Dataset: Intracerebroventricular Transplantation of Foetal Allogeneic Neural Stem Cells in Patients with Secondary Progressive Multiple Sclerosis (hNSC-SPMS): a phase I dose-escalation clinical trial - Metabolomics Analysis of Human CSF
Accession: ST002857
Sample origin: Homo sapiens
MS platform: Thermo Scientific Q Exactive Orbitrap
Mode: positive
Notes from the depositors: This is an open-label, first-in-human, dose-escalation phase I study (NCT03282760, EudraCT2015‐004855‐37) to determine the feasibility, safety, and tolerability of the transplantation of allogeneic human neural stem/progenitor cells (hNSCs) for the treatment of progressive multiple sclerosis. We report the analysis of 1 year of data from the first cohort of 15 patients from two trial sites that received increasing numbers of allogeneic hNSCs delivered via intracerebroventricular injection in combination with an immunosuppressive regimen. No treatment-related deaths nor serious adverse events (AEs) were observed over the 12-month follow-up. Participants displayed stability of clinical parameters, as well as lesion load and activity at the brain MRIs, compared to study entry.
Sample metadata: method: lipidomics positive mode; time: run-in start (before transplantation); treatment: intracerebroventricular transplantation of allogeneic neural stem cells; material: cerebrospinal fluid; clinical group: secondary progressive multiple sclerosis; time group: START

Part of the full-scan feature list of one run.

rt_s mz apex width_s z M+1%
45 284.121 2.3e5 8 - -
45 285.117 2.3e5 8 - -
45 228.021 2.3e5 8 - -
45 266.069 2.2e5 8 - -
45 329.126 2.2e5 8 1 19
45 333.119 2.2e5 6 - -
45 249.057 2.0e5 6 - -
45 397.083 1.9e5 6 1 34
45 265.090 1.7e5 8 - -
45 229.019 1.6e5 6 - -
45 250.056 1.6e5 6 - -
45 334.116 1.4e5 6 - -
45 230.000 1.4e5 6 - -
45 209.011 1.4e5 8 - -
45 286.099 1.4e5 6 - -
45 137.719 1.3e5 5 - -
45 251.037 1.2e5 8 - -
45 287.097 1.1e5 8 - -
45 230.981 1.0e5 8 - -
45 230.998 8.7e4 8 - -
45 252.035 8.6e4 8 - -
45 210.991 8.5e4 6 - -
45 375.030 8.4e4 5 - -
45 302.057 8.4e4 9 - -
45 419.065 7.5e4 6 - -
45 253.016 7.0e4 8 - -
45 270.068 6.7e4 5 - -
45 419.077 6.4e4 6 - -
45 268.979 6.4e4 8 - -
45 253.996 6.3e4 5 - -
45 284.029 6.1e4 5 - -
45 289.076 5.8e4 8 - -
45 192.980 5.2e4 6 - -
45 523.049 5.1e4 5 - -
45 271.065 4.8e4 6 - -
45 191.000 4.8e4 6 - -
45 254.014 4.7e4 6 - -
45 179.877 4.5e4 6 - -
45 318.089 4.2e4 5 - -
45 209.029 4.1e4 6 - -
45 308.117 3.8e4 6 - -
45 513.007 3.7e4 30 - -
45 367.245 3.5e4 35 - -
45 151.024 1.9e4 9 - -
46 282.050 2.7e5 6 - -
46 331.106 2.1e5 8 - -
46 338.108 1.9e5 8 1 19
46 359.119 1.1e5 6 - -
46 266.087 1.1e5 8 - -
46 288.078 6.7e4 6 - -
46 343.089 6.5e4 5 - -
46 268.089 5.1e4 6 - -
46 357.139 5.0e4 5 - -
46 558.171 4.8e4 61 - -
46 441.047 4.6e4 5 - -
46 208.031 4.5e4 8 - -
46 160.133 2.7e4 22 - -
46 143.036 2.3e4 35 - -
46 277.216 2.2e4 26 - -
46 155.118 2.0e4 32 - -
47 439.199 1.6e5 8 - -
47 446.253 1.6e5 8 1 28
47 397.201 1.3e5 6 - -
47 295.117 1.1e5 6 - -
47 519.196 9.1e4 6 - -
47 206.077 7.8e4 60 - -
47 135.080 7.5e4 9 - -
47 488.300 6.7e4 8 - -
47 490.280 5.4e4 6 - -
47 516.332 5.3e4 6 - -
47 504.296 4.9e4 8 - -
47 494.173 3.0e4 40 - -
47 165.001 2.9e4 21 - -
47 148.133 2.4e4 28 - -
49 288.253 2.0e5 5 1 22
49 310.235 9.2e4 10 - -
49 227.106 8.1e4 79 - -
49 222.055 6.4e4 68 - -
49 431.004 5.4e4 30 - -
49 529.291 5.3e4 10 - -
49 455.253 4.7e4 5 - -
49 471.018 4.7e4 39 - -
49 486.996 4.4e4 41 - -
49 553.021 3.0e4 32 - -
49 299.220 2.8e4 10 - -
49 292.227 2.6e4 22 - -
49 168.113 2.3e4 30 - -
49 642.210 2.3e4 26 - -
49 241.049 2.1e4 22 - -
50 166.052 1.0e5 78 - -
50 255.193 6.7e4 9 - -
50 158.118 3.3e4 41 - -
50 233.211 3.1e4 5 - -
50 144.032 3.1e4 36 - -
50 350.002 2.5e4 27 - -
50 611.166 2.5e4 31 - -
50 156.102 2.4e4 35 - -
52 183.098 3.2e4 40 - -
52 280.954 2.5e4 21 - -
52 220.971 2.4e4 25 - -
